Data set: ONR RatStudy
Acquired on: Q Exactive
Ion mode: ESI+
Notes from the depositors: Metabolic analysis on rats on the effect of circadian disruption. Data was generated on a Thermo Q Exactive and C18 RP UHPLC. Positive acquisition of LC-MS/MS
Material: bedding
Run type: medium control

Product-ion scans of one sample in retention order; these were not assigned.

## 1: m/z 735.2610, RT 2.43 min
85.029 (5)
107.049 (4)
121.065 (10)
131.049 (5)
137.060 (20)
140.069 (4)
151.039 (11)
161.060 (5)
163.076 (6)
165.055 (19)
167.071 (2)
175.037 (100)
175.075 (2)
176.040 (6)
177.055 (2)
181.049 (8)
189.053 (10)
219.063 (10)
359.186 (10)
385.126 (12)
399.141 (12)
735.259 (16)

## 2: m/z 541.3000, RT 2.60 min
121.065 (7)
131.049 (5)
133.065 (9)
137.060 (39)
147.044 (8)
151.039 (23)
151.075 (16)
161.060 (5)
163.076 (17)
177.091 (5)
189.091 (18)
219.102 (100)
220.105 (20)
287.128 (6)
295.132 (5)
327.158 (10)
331.154 (12)
361.235 (20)
362.239 (5)
363.251 (42)
364.254 (10)
541.298 (96)

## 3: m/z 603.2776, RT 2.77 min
85.029 (5)
121.065 (12)
131.049 (9)
137.060 (19)
151.039 (6)
155.070 (5)
161.060 (5)
163.076 (5)
165.055 (5)
167.071 (7)
169.087 (6)
177.055 (19)
211.096 (7)
227.059 (23)
228.063 (4)
245.070 (100)
246.073 (13)
263.080 (50)
264.084 (7)
415.164 (100)
416.168 (16)
441.153 (4)

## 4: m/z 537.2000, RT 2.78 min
85.029 (8)
119.049 (4)
137.060 (71)
147.044 (100)
148.048 (8)
151.039 (5)
151.076 (6)
161.060 (9)
163.076 (4)
165.055 (11)
167.071 (4)
175.076 (62)
187.076 (16)
189.091 (6)
203.070 (6)
204.074 (4)
205.086 (10)
235.097 (12)
309.094 (5)
311.127 (4)
323.127 (5)
341.138 (6)

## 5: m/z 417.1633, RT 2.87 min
107.049 (2)
117.033 (3)
121.065 (3)
145.029 (34)
145.065 (2)
146.032 (3)
163.039 (2)
167.034 (3)
167.070 (50)
168.074 (5)
173.060 (10)
177.055 (100)
178.058 (10)
181.050 (23)
182.053 (2)
191.070 (6)
205.086 (3)
233.081 (5)
235.096 (2)
387.144 (4)

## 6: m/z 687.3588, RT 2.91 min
121.065 (100)
122.068 (7)
131.049 (6)
137.060 (21)
151.039 (16)
161.060 (7)
163.039 (14)
165.055 (21)
167.070 (7)
175.075 (5)
177.055 (11)
201.037 (5)
203.053 (11)
232.071 (13)
253.141 (10)
281.100 (5)
429.153 (25)
430.155 (5)
507.292 (9)
509.308 (23)
510.310 (9)
687.356 (35)

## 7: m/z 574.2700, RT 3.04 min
121.029 (85)
121.065 (47)
122.032 (32)
137.060 (100)
147.044 (14)
151.039 (57)
151.076 (54)
161.060 (53)
165.055 (52)
166.058 (15)
175.076 (28)
181.050 (41)
189.091 (52)
207.102 (41)
219.102 (67)
273.113 (15)
297.112 (33)
329.138 (30)
331.154 (14)
355.154 (16)
367.155 (18)
397.165 (43)

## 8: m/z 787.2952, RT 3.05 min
151.039 (3)
163.039 (2)
165.055 (17)
230.055 (14)
383.147 (3)
427.137 (100)
428.140 (22)

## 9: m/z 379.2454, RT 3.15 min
93.070 (1)
121.065 (37)
122.068 (1)
137.060 (12)
151.039 (2)
151.076 (5)
163.075 (1)
164.070 (1)
165.055 (1)
167.071 (1)
181.086 (1)
189.091 (1)
207.136 (1)
227.107 (1)
255.102 (1)
287.128 (3)
288.131 (1)
313.143 (2)
331.154 (3)
379.246 (100)

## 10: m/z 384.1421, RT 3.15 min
121.065 (23)
122.068 (3)
137.060 (3)
151.039 (5)
161.058 (4)
181.049 (2)
182.081 (7)
203.068 (100)
204.073 (11)
206.997 (3)
227.022 (3)
235.097 (5)
281.033 (12)
299.044 (9)
384.143 (28)

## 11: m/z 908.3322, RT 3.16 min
121.065 (66)
122.068 (6)
137.060 (8)
143.047 (4)
151.039 (6)
153.055 (4)
161.058 (5)
165.055 (14)
167.070 (5)
191.070 (4)
203.068 (93)
204.073 (7)
339.124 (5)
353.100 (21)
367.116 (6)
369.132 (10)
383.208 (6)
384.142 (100)
385.124 (41)
386.129 (7)
547.179 (67)
548.182 (15)

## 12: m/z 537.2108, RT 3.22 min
119.049 (4)
121.065 (5)
131.049 (2)
137.060 (14)
138.063 (2)
139.039 (9)
147.044 (100)
148.048 (9)
151.039 (6)
151.076 (5)
161.060 (2)
163.076 (3)
165.055 (42)
166.058 (3)
167.070 (3)
175.039 (3)
175.075 (3)
177.055 (2)
207.065 (6)
291.086 (3)
309.096 (7)
463.175 (6)

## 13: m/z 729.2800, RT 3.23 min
121.065 (18)
137.060 (21)
139.039 (11)
151.039 (14)
151.076 (6)
153.055 (6)
161.059 (5)
163.076 (8)
165.055 (100)
166.058 (9)
167.071 (11)
175.039 (8)
177.055 (5)
177.091 (5)
181.050 (8)
207.065 (8)
285.111 (5)
297.112 (5)
311.126 (5)
463.175 (14)
464.179 (5)
495.203 (5)

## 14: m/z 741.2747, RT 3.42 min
103.957 (3)
111.045 (3)
121.065 (50)
131.049 (5)
137.060 (24)
151.039 (21)
161.060 (6)
165.055 (5)
167.071 (4)
175.037 (100)
203.071 (4)
205.047 (71)
206.051 (18)
299.061 (4)
347.184 (14)
378.704 (4)
385.126 (6)
386.131 (5)
387.143 (5)
417.154 (14)
418.157 (15)
741.267 (14)

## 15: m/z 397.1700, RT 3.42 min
107.085 (3)
121.065 (100)
137.060 (41)
138.063 (3)
144.044 (80)
161.060 (4)
165.055 (3)
174.053 (7)
181.049 (5)
196.097 (3)
201.091 (3)
203.106 (4)
213.091 (5)
231.102 (4)
277.122 (4)
299.163 (3)
305.116 (3)
317.117 (5)
335.127 (4)
367.154 (5)
379.152 (7)
397.165 (51)

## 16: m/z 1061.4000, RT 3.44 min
121.065 (40)
131.049 (6)
137.060 (31)
151.039 (12)
153.054 (4)
161.060 (6)
163.040 (4)
163.076 (4)
165.055 (41)
167.071 (13)
181.049 (5)
205.048 (7)
207.065 (6)
357.132 (14)
385.127 (28)
417.152 (100)
418.157 (16)
440.145 (32)
441.146 (6)
667.236 (71)
668.246 (24)
985.968 (4)

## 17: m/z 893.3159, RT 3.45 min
95.049 (3)
121.065 (100)
122.068 (7)
137.060 (6)
151.039 (11)
165.055 (91)
166.058 (6)
167.071 (4)
175.039 (3)
205.048 (3)
207.065 (3)

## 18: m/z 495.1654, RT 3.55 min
95.049 (4)
121.065 (27)
123.044 (3)
137.060 (4)
151.039 (100)
152.042 (7)
165.055 (7)
167.034 (2)
181.050 (16)
463.139 (5)
495.165 (21)

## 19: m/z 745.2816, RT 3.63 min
121.065 (29)
131.049 (28)
137.060 (100)
151.039 (37)
153.055 (37)
161.060 (22)
163.075 (20)
165.055 (26)
167.071 (75)
175.075 (30)
177.055 (18)
181.049 (31)
191.071 (61)
277.086 (16)
297.112 (22)
321.113 (23)
325.108 (19)
327.122 (28)
339.124 (71)
340.130 (41)
351.215 (18)
417.152 (25)

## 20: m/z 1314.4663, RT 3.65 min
95.049 (2)
121.065 (34)
151.039 (10)
165.055 (100)
166.058 (6)
175.039 (3)
193.050 (3)
207.065 (3)
225.076 (2)
313.106 (3)
477.154 (3)

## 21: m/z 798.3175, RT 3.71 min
95.049 (2)
121.065 (67)
122.068 (5)
151.039 (11)
165.055 (100)
166.058 (7)
175.039 (4)
193.050 (3)
207.066 (4)
225.075 (3)
313.107 (2)

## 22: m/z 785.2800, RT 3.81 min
84.065 (4)
121.065 (97)
122.068 (9)
137.060 (18)
151.039 (9)
163.075 (6)
165.055 (100)
166.058 (9)
167.070 (21)
205.049 (6)
206.054 (5)
232.290 (6)
312.314 (5)
353.227 (7)
395.104 (6)
459.849 (5)
710.792 (5)
746.924 (6)
763.663 (5)
785.275 (9)

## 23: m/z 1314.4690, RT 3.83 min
95.049 (3)
121.065 (41)
122.068 (2)
123.044 (2)
151.039 (18)
165.055 (100)
166.058 (7)
175.039 (3)
193.050 (6)
207.065 (4)
225.076 (4)
313.108 (3)
477.155 (2)

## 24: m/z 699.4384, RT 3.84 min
121.065 (8)
137.060 (10)
161.060 (2)
165.054 (4)
167.071 (2)
181.050 (2)
229.074 (17)
247.086 (6)
269.106 (2)
333.174 (7)
349.198 (2)
351.183 (7)
351.219 (2)
353.230 (9)
369.194 (100)
370.199 (19)
387.205 (15)
388.209 (2)

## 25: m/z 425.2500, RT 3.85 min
93.070 (1)
95.086 (1)
101.071 (1)
121.029 (2)
121.065 (24)
122.068 (4)
151.039 (4)
152.042 (3)
161.059 (1)
181.050 (2)
207.066 (2)
208.074 (1)
229.076 (1)
245.047 (2)
269.136 (3)
295.152 (2)
299.148 (1)
325.161 (4)
349.146 (1)
385.126 (1)
385.197 (1)
425.252 (100)

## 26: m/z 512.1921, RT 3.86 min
91.054 (2)
93.070 (5)
121.065 (100)
122.068 (8)
137.060 (9)
150.055 (76)
151.058 (5)
151.075 (4)
164.071 (15)
165.055 (5)
167.071 (5)
270.112 (28)
271.117 (5)
318.097 (19)
319.100 (3)
332.113 (25)
333.115 (4)
360.108 (29)
361.111 (6)
438.155 (5)

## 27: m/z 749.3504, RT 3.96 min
121.065 (7)
137.060 (4)
191.071 (5)
355.246 (11)
385.126 (25)
386.130 (4)
417.152 (100)
418.156 (20)

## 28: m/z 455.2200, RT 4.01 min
81.070 (1)
83.086 (1)
111.044 (2)
121.065 (19)
126.066 (1)
133.101 (1)
149.023 (1)
167.071 (4)
181.050 (23)
182.053 (15)
183.054 (1)
191.033 (3)
211.094 (1)
369.136 (4)
381.187 (3)
387.149 (11)
405.158 (39)
409.257 (5)
415.142 (9)
423.170 (9)
433.155 (16)
455.223 (100)

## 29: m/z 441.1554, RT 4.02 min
111.044 (7)
121.065 (7)
149.023 (7)
151.039 (100)
151.075 (13)
152.042 (12)
153.055 (3)
181.049 (6)
191.034 (5)
203.070 (4)
205.050 (9)
223.060 (11)
291.101 (6)
303.099 (4)
319.096 (5)
321.112 (5)
322.120 (12)
334.119 (9)
337.106 (4)
352.131 (26)
353.134 (6)
405.134 (7)

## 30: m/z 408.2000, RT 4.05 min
107.086 (7)
119.049 (4)
121.065 (62)
123.044 (4)
125.096 (4)
137.060 (6)
165.055 (14)
177.055 (9)
179.071 (11)
211.065 (8)
229.075 (100)
230.079 (7)
247.085 (26)
252.093 (4)
267.090 (52)
268.095 (9)
285.101 (63)
286.105 (7)
367.180 (17)
368.184 (6)
385.191 (14)
408.199 (4)

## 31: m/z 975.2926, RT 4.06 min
52.941 (5)
105.034 (100)
107.049 (37)
125.150 (7)
131.050 (7)
133.026 (32)
135.042 (7)
137.060 (16)
162.028 (7)
167.070 (13)
179.031 (39)
181.050 (8)
273.073 (9)
289.070 (9)
841.445 (8)

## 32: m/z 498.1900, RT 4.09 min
59.050 (4)
111.044 (2)
121.065 (11)
137.060 (2)
145.029 (16)
153.091 (3)
177.055 (100)
178.058 (10)
181.049 (2)
205.050 (4)
223.061 (4)

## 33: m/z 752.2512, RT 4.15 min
69.039 (5)
95.049 (5)
121.028 (6)
121.065 (35)
121.125 (5)
130.826 (5)
131.049 (6)
133.028 (5)
137.059 (9)
148.813 (5)
167.070 (8)
177.056 (6)
385.127 (100)
386.128 (22)
387.138 (6)
389.232 (10)
391.210 (8)
395.111 (12)
427.139 (49)
428.141 (9)
589.193 (8)
660.395 (7)

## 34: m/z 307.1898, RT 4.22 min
67.055 (4)
81.070 (5)
93.070 (6)
95.086 (6)
99.080 (4)
107.049 (6)
107.086 (5)
109.101 (5)
119.086 (5)
121.065 (10)
123.081 (5)
125.096 (5)
135.080 (5)
159.080 (7)
173.096 (5)
229.159 (15)
233.153 (4)
247.170 (17)
271.168 (5)
289.180 (18)
290.181 (4)
307.188 (100)

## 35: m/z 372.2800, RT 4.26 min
67.055 (61)
79.055 (44)
81.070 (60)
85.065 (55)
93.070 (65)
95.086 (77)
107.086 (62)
109.101 (51)
119.086 (50)
121.065 (45)
121.101 (79)
125.096 (51)
133.101 (60)
135.081 (43)
139.112 (43)
151.112 (44)
167.070 (100)
189.113 (49)
291.196 (63)
327.232 (87)
331.189 (82)
339.128 (66)

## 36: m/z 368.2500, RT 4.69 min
59.061 (44)
67.055 (77)
71.086 (50)
79.055 (52)
81.070 (73)
93.070 (70)
95.086 (94)
99.081 (59)
107.085 (70)
109.101 (94)
121.101 (58)
133.101 (41)
147.117 (45)
151.112 (48)
173.133 (80)
199.148 (71)
229.144 (43)
269.191 (87)
277.214 (45)
287.200 (100)
333.206 (65)
335.184 (56)

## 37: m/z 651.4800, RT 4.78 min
67.055 (2)
81.070 (3)
95.086 (3)
105.034 (15)
107.086 (3)
121.065 (3)
335.219 (100)
336.223 (42)
337.226 (29)
338.231 (13)
339.251 (20)
340.254 (2)
351.184 (2)

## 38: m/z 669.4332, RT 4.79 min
217.081 (7)
229.081 (2)
335.219 (39)
336.223 (8)
357.202 (100)
358.205 (19)

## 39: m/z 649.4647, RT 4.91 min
67.055 (3)
93.070 (4)
95.085 (3)
107.086 (4)
121.065 (7)
125.096 (3)
335.219 (100)
336.223 (75)
337.234 (82)
338.238 (12)

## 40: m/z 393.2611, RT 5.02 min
81.070 (1)
95.086 (1)
149.024 (1)
164.071 (1)
375.253 (1)
393.261 (100)

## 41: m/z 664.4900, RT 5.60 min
67.055 (75)
81.070 (100)
93.070 (56)
95.086 (85)
107.086 (59)
109.101 (97)
119.086 (44)
121.101 (58)
123.117 (56)
133.102 (54)
147.117 (61)
159.117 (52)
173.133 (47)
195.100 (71)
221.115 (61)
253.195 (45)
267.119 (46)
269.189 (47)
301.215 (71)
315.195 (69)
317.212 (58)
333.204 (68)

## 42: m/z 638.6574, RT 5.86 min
59.050 (3)
81.070 (3)
309.326 (43)
310.309 (100)
311.314 (24)
327.337 (28)
328.342 (2)
593.597 (19)
594.602 (7)

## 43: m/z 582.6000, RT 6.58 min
89.060 (3)
148.916 (3)
281.295 (41)
282.278 (100)
283.283 (25)
299.306 (27)
300.308 (4)
478.509 (3)
505.000 (3)
537.533 (11)
538.543 (3)

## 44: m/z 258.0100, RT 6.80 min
64.978 (2)
87.977 (100)
88.958 (2)
90.977 (11)
104.008 (67)
105.004 (4)
147.014 (10)
148.008 (3)
166.189 (2)
170.801 (2)
174.868 (2)
190.020 (19)
242.135 (2)

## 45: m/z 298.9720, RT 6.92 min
64.978 (2)
87.044 (3)
87.977 (18)
89.060 (9)
90.977 (52)
104.008 (11)
133.086 (3)
135.003 (3)
147.014 (4)
162.998 (100)
164.001 (3)
184.889 (11)
190.020 (8)
230.984 (7)
283.176 (8)
284.788 (2)

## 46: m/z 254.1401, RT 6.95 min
64.978 (8)
81.941 (3)
87.044 (5)
118.972 (6)
143.068 (4)
158.060 (3)
170.030 (5)
172.089 (5)
184.889 (16)
186.995 (4)
195.013 (15)
213.113 (4)
254.140 (100)

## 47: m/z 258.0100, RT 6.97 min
80.948 (5)
87.977 (100)
90.977 (17)
104.008 (77)
105.004 (14)
105.011 (2)
120.987 (3)
147.014 (20)
148.009 (3)
155.965 (3)
171.996 (2)
190.020 (24)

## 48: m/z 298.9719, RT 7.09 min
87.977 (13)
89.060 (5)
90.977 (42)
104.008 (8)
162.998 (100)
184.889 (12)
190.020 (5)
230.986 (7)

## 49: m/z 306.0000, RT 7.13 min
52.925 (2)
59.061 (3)
64.978 (11)
73.065 (3)
76.104 (2)
77.903 (2)
81.051 (2)
90.977 (44)
101.071 (3)
170.030 (100)
170.964 (4)
171.034 (4)
299.736 (3)

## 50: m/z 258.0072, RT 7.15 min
80.948 (8)
87.977 (100)
90.977 (13)
104.008 (69)
105.004 (9)
120.987 (5)
147.014 (17)
148.010 (2)
155.965 (2)
190.020 (24)

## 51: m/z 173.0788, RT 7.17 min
59.061 (4)
60.045 (2)
70.040 (3)
72.045 (4)
89.071 (3)
90.976 (3)
100.112 (3)
101.071 (2)
113.071 (3)
114.055 (3)
130.061 (100)
131.066 (6)
131.081 (12)
173.079 (33)

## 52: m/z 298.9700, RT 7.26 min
87.977 (11)
89.060 (4)
90.977 (38)
104.008 (7)
133.086 (3)
135.003 (4)
162.998 (100)
164.001 (6)
184.889 (13)
190.020 (5)
230.986 (8)
283.175 (4)

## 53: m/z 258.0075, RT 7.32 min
80.948 (8)
87.977 (100)
90.977 (14)
104.008 (69)
105.004 (9)
120.987 (7)
147.014 (18)
155.964 (2)
190.020 (23)

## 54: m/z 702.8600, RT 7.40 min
67.939 (3)
73.029 (3)
80.877 (4)
90.977 (49)
158.964 (60)
162.998 (9)
226.952 (100)
227.957 (4)
351.898 (4)
362.925 (7)

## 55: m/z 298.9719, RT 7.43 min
87.977 (9)
89.060 (4)
90.977 (38)
95.010 (3)
104.008 (6)
135.003 (4)
162.998 (100)
164.001 (4)
184.889 (12)
190.021 (5)
230.986 (6)

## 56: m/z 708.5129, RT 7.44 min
57.070 (25)
64.978 (7)
90.977 (7)
138.008 (5)
162.998 (8)
200.952 (8)
277.160 (5)
298.970 (7)
327.079 (6)
334.255 (6)
383.140 (43)
439.204 (62)
440.206 (7)
495.265 (100)
496.270 (29)
551.328 (48)
551.825 (6)
552.332 (10)
607.394 (44)
608.391 (10)
663.452 (29)
664.461 (20)

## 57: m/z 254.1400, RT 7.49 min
64.978 (5)
79.054 (2)
99.864 (2)
103.075 (2)
118.971 (12)
152.006 (2)
172.087 (8)
184.889 (24)
184.980 (4)
185.888 (5)
194.054 (3)
195.012 (5)
213.114 (3)
213.146 (4)
254.141 (100)

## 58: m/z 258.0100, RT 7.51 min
80.948 (8)
87.977 (100)
90.977 (14)
104.008 (78)
105.004 (8)
120.987 (7)
147.014 (17)
190.020 (25)

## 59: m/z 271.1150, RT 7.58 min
51.930 (1)
64.978 (5)
90.977 (8)
124.087 (2)
135.003 (45)
148.087 (3)
149.071 (2)
162.998 (29)
184.888 (5)
189.114 (2)
208.969 (1)
225.110 (3)
230.091 (2)
230.140 (42)
231.124 (17)
271.115 (100)

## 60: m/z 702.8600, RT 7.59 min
59.000 (3)
64.978 (3)
69.918 (3)
90.977 (58)
93.023 (3)
101.950 (3)
107.958 (3)
152.058 (3)
158.964 (64)
226.952 (100)
294.939 (3)
329.347 (3)
362.927 (15)

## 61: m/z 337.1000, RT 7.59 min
63.065 (2)
64.978 (12)
90.977 (100)
158.964 (51)
184.889 (4)
226.952 (32)
235.993 (3)
270.283 (3)
297.121 (4)
307.772 (4)
337.104 (27)

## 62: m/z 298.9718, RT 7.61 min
87.977 (9)
89.060 (3)
90.977 (40)
95.011 (3)
104.008 (7)
133.086 (4)
135.003 (3)
162.998 (100)
164.001 (4)
184.889 (13)
190.020 (6)
230.985 (6)

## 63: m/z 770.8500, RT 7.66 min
90.977 (45)
158.964 (50)
162.998 (2)
226.952 (100)
292.983 (2)
362.926 (10)
397.970 (2)
430.913 (7)
608.794 (2)
653.102 (2)

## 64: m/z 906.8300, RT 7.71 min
90.977 (37)
158.964 (47)
226.952 (100)
227.955 (2)
362.927 (19)
430.913 (14)

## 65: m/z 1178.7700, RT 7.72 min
73.028 (5)
90.977 (57)
137.137 (6)
158.964 (34)
226.952 (100)
356.098 (7)
362.926 (9)
430.913 (7)
436.229 (7)

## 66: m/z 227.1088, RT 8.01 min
55.935 (10)
84.960 (12)
90.977 (11)
105.935 (18)
113.964 (27)
117.980 (14)
119.975 (13)
128.951 (45)
135.945 (12)
143.997 (11)
146.961 (22)
149.060 (11)
161.970 (27)
162.008 (10)
163.940 (100)
163.963 (15)
181.951 (48)
184.969 (10)
186.956 (33)
203.938 (10)
208.944 (11)
227.107 (34)
